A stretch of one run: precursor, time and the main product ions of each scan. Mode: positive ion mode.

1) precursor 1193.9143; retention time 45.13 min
mz,intensity
309.319,24
339.292,34
353.179,27
383.116,100
441.456,34
485.259,27
529.204,24
573.431,56
617.568,54
661.655,28
709.680,51
779.964,37
793.515,25
797.540,34
823.582,33
925.602,47
943.545,49
1000.806,24
1018.130,61
1062.851,24
1105.096,53
1149.707,97

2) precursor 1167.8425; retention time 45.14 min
mz,intensity
265.320,45
267.288,30
309.279,39
313.253,75
353.393,47
357.287,99
397.328,31
441.256,38
485.147,64
573.455,55
617.593,37
661.407,38
705.606,37
709.589,51
749.498,61
859.726,41
943.453,28
947.670,41
1079.812,100
1080.809,70
1123.384,32
1124.821,40

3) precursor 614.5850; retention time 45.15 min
mz,intensity
177.162,4
221.186,4
229.770,6
251.818,6
274.282,3
295.848,7
354.972,4
376.775,5
383.331,4
399.019,5
421.139,6
472.562,5
480.847,27
552.932,2
562.217,5
584.029,3
584.785,3
597.484,3
598.308,3
604.418,3
605.629,20
606.270,100

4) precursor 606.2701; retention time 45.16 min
mz,intensity
177.206,9
221.179,24
243.243,6
251.811,20
265.185,8
273.778,22
339.409,9
353.202,5
354.800,9
361.412,5
376.814,11
383.340,8
398.859,9
436.769,6
472.471,26
480.832,100
481.457,26
482.084,6
562.061,11
583.372,5
583.997,17
591.593,6

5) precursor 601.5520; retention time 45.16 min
mz,intensity
177.155,2
221.202,2
265.193,2
295.897,3
313.308,2
317.809,2
341.958,4
357.332,2
364.029,6
385.706,2
406.227,3
407.758,4
429.890,2
472.207,3
480.810,13
539.834,2
549.238,5
571.297,4
583.719,2
584.741,3
593.126,100
594.091,7

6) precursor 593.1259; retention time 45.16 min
mz,intensity
133.111,14
177.074,12
199.158,7
221.251,17
229.796,13
265.287,7
273.846,15
295.725,6
309.256,8
313.301,8
319.821,18
341.831,26
357.174,13
363.948,24
385.863,10
450.232,4
472.330,23
473.011,10
480.986,100
481.860,5
549.106,18
571.181,19

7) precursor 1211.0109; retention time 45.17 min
mz,intensity
265.150,4
309.320,6
339.305,4
353.290,6
383.286,5
397.279,4
441.348,3
485.413,3
529.317,4
573.549,5
617.479,3
705.446,4
749.359,2
823.639,2
943.691,4
944.538,2
1149.633,3
1191.698,9
1193.117,12
1193.745,100
1194.781,56
1209.000,4

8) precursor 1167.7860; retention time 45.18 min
mz,intensity
265.325,31
313.371,42
353.358,40
357.308,100
397.342,37
441.380,33
485.499,46
527.160,23
529.311,38
573.386,30
617.505,30
705.547,40
749.557,50
793.580,41
841.319,39
859.476,23
943.565,52
991.764,27
1017.700,33
1035.929,29
1079.759,75
1124.947,36

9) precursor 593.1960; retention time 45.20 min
mz,intensity
133.160,16
177.189,16
221.109,20
243.267,9
251.718,33
265.224,15
295.739,11
309.305,11
317.867,11
319.896,24
341.908,35
353.033,7
357.283,20
363.798,39
385.797,13
429.793,6
472.509,31
480.873,100
481.514,31
549.131,28
570.899,21
577.291,7

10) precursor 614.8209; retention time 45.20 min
mz,intensity
133.089,2
177.199,3
251.833,5
265.170,2
317.880,3
355.041,3
376.706,4
383.295,3
398.898,5
406.134,2
420.667,3
428.090,2
472.411,4
480.896,20
481.553,17
562.278,5
583.864,2
584.695,3
597.711,4
605.164,7
606.159,100
607.159,8

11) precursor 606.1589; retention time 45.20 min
mz,intensity
133.142,6
177.124,5
199.231,6
221.132,16
251.775,15
265.302,7
273.838,13
339.371,6
354.755,12
376.985,9
398.708,4
421.040,5
428.289,4
458.904,4
472.325,16
481.017,100
482.124,5
561.924,8
564.648,4
583.067,4
584.142,9
591.546,6

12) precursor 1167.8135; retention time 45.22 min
mz,intensity
309.095,81
353.109,59
357.254,89
397.401,40
529.490,52
533.268,49
573.450,48
617.557,48
665.377,46
683.617,37
705.589,33
709.051,30
749.420,48
753.476,52
815.745,49
929.460,41
943.697,85
947.820,40
1035.910,34
1079.754,97
1123.777,100
1165.117,49

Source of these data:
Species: Halococcoides cellulosivorans
MS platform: LTQ XL
Material: archaeal biomass lipid extract
Setting: hypersaline lake isolate
Dataset: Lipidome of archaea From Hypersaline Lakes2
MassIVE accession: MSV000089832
